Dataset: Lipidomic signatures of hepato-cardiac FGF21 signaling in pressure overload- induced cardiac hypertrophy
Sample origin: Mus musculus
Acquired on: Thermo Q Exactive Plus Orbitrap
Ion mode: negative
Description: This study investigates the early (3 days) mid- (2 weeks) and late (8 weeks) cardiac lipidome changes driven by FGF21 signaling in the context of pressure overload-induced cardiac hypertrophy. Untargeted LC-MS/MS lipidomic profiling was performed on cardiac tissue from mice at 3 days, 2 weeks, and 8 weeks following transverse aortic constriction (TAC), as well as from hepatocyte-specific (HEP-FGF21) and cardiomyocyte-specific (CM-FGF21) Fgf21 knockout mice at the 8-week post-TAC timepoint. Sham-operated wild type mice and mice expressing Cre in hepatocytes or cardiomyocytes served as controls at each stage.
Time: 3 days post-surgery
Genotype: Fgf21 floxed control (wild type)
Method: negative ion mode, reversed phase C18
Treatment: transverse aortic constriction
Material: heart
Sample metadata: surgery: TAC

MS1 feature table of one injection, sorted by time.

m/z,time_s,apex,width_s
545.0423,328,6.8e4,25
515.0516,328,6.4e4,39
243.0079,328,6.2e4,10
215.0918,328,5.9e4,27
910.4237,328,9.4e4,6
319.0024,328,9.2e4,13
537.0179,328,8.4e4,38
573.0368,328,7.5e4,7
525.0367,328,7.5e4,8
198.9409,328,7.3e4,69
347.0139,328,7.1e4,42
539.0346,328,7.0e4,41
463.0030,328,6.3e4,17
581.0241,328,6.3e4,13
178.9945,328,6.0e4,39
355.0202,329,1.5e5,52
185.0021,329,7.3e4,91
597.0554,329,6.2e4,100
169.0070,329,6.2e4,24
707.0531,329,6.0e4,21
639.0657,329,5.9e4,13
265.0106,329,1.0e5,102
353.0245,329,9.4e4,56
257.0052,329,9.3e4,107
271.0012,329,7.0e4,52
421.0122,329,6.3e4,15
319.0389,329,6.1e4,39
260.9993,329,5.8e4,13
212.9972,330,1.2e5,10
521.0442,330,7.6e4,26
401.0424,330,7.4e4,72
379.0206,330,6.7e4,12
475.0218,330,6.4e4,13
806.5353,330,1.4e5,8
230.9881,330,8.8e4,15
397.0310,331,7.7e4,88
435.0080,332,7.0e4,55
675.0468,332,6.3e4,84
343.8533,332,1.2e5,16
986.4581,332,6.4e4,4
641.0446,332,6.1e4,71
557.0251,332,5.9e4,27
371.0152,333,1.0e5,30
182.9863,333,6.7e4,57
385.0309,333,6.2e4,26
657.0563,333,5.9e4,10
337.0298,334,1.1e5,99
453.0183,334,7.4e4,104
593.0435,334,7.2e4,90
256.9853,334,5.9e4,6
245.0040,334,9.0e4,14
217.0087,334,6.9e4,61
481.0126,334,6.5e4,21
836.5250,335,2.8e5,5
909.5509,335,1.6e5,8
301.9558,335,1.5e5,11
449.0236,335,7.7e4,79
313.0121,335,6.3e4,35
303.0074,336,7.5e4,55
279.0064,336,7.4e4,94
392.8385,336,6.8e4,11
413.0059,336,6.1e4,17
358.8483,336,5.8e4,10
287.9037,337,2.1e5,10
719.4877,337,1.5e5,11
788.5249,337,1.4e5,5
202.8563,337,1.3e5,14
765.5769,337,1.1e5,7
229.8611,337,1.0e5,11
401.8811,337,9.5e4,7
216.8454,337,8.6e4,10
481.0300,337,6.7e4,73
647.0527,337,6.2e4,35
200.8503,337,6.1e4,8
199.8501,337,2.5e5,10
256.9063,337,8.8e4,12
471.0087,337,6.0e4,39
219.8321,337,6.0e4,7
331.8292,337,5.9e4,9
332.8272,338,1.5e5,10
314.8608,338,1.0e5,17
298.9962,338,7.5e4,78
171.0063,338,6.3e4,32
218.9879,339,1.5e5,62
359.8460,339,9.6e4,10
315.0077,339,8.1e4,44
818.5139,339,6.7e4,7
249.0154,339,6.6e4,78
984.4766,339,6.3e4,8
246.9998,339,1.3e5,114
985.4756,339,1.2e5,6
212.9973,339,1.1e5,5
878.5927,339,1.1e5,7
864.5772,339,7.2e4,6
198.8635,340,2.4e5,12
1271.7486,340,7.9e4,6
271.0011,340,7.4e4,11
298.8657,340,6.1e4,17
358.9952,341,7.6e4,18
331.0028,341,7.2e4,86
356.9079,341,5.9e4,8
499.0210,341,5.8e4,48
259.9009,341,2.0e5,12
832.5503,341,1.5e5,7
349.0134,341,7.7e4,24
924.5772,341,5.8e4,7
243.9529,342,6.4e4,11
605.0259,342,6.1e4,5
230.9881,343,9.6e4,9
467.0338,343,7.4e4,88
365.0049,343,7.3e4,48
493.0127,343,6.0e4,7
925.4083,344,1.7e5,10
1084.3668,344,1.2e5,9
479.0338,344,9.2e4,83
927.4071,344,6.2e4,8
855.4991,344,1.0e5,10
627.0289,344,6.9e4,37
549.0377,344,6.6e4,53
764.5237,345,1.3e5,9
415.0214,345,1.2e5,30
212.9972,345,9.2e4,8
356.9994,345,9.1e4,92
1083.3683,345,8.2e4,13
808.5144,345,6.7e4,13
305.0033,345,6.4e4,45
509.0439,345,6.1e4,12
895.5352,345,1.7e5,6
920.4394,345,8.7e4,9
284.9969,345,7.9e4,87
577.0316,345,7.3e4,57
625.0497,345,7.3e4,77
399.0100,345,7.1e4,20
679.0585,345,6.7e4,26
435.0275,345,6.7e4,23
607.0228,345,6.3e4,10
607.0411,345,5.8e4,38
585.0565,345,5.8e4,10
808.5508,346,1.6e5,12
565.0121,346,9.8e4,32
916.4670,346,9.8e4,7
513.0189,346,9.2e4,38
286.9961,346,6.7e4,25
603.0475,346,6.5e4,32
938.4452,346,6.5e4,7
625.0315,346,6.1e4,18
573.0199,346,6.1e4,3
673.0315,346,5.9e4,11
507.0281,346,5.8e4,50
854.4957,346,1.7e5,11
255.0261,346,7.6e4,70
559.0214,346,6.2e4,25
545.0429,346,5.8e4,13
769.5032,347,2.8e5,8
220.8867,347,1.5e5,10
222.8837,347,9.0e4,13
413.0256,347,8.8e4,73
267.0098,347,7.5e4,7
896.5386,347,7.4e4,9
527.0151,347,7.3e4,41
659.0356,347,7.1e4,13
431.0160,347,6.9e4,80
921.4416,347,6.8e4,3
477.0182,347,6.4e4,55
1049.4163,347,6.4e4,7
635.0349,347,6.3e4,8
541.0505,347,6.2e4,9
543.0096,347,6.1e4,25
411.0100,347,6.1e4,10
375.0090,347,6.0e4,16
521.0062,347,5.9e4,31
465.0179,348,1.0e5,61
207.0042,348,8.4e4,41
884.4397,348,8.3e4,5
245.0039,348,8.0e4,10
427.0212,348,7.8e4,46
445.0120,348,6.6e4,32
477.0377,348,5.9e4,19
741.0385,348,5.8e4,6
999.4910,348,1.5e5,10
926.4115,348,1.0e5,3
964.5383,348,1.0e5,6
401.0059,348,9.4e4,50
195.0065,348,7.5e4,65
459.0277,348,7.2e4,38
385.0114,348,7.2e4,39
639.0286,348,7.1e4,11
998.4916,348,7.0e4,10
168.9895,348,6.4e4,9
503.0155,348,6.2e4,29
657.0380,348,5.8e4,9
445.0318,349,9.4e4,27
281.0056,349,9.2e4,17
238.9945,349,8.8e4,89
1003.4253,349,7.6e4,9
629.0250,349,7.2e4,39
367.0040,349,6.9e4,90
152.9956,350,1.4e5,67
391.0021,350,8.5e4,50
301.0118,350,8.5e4,40
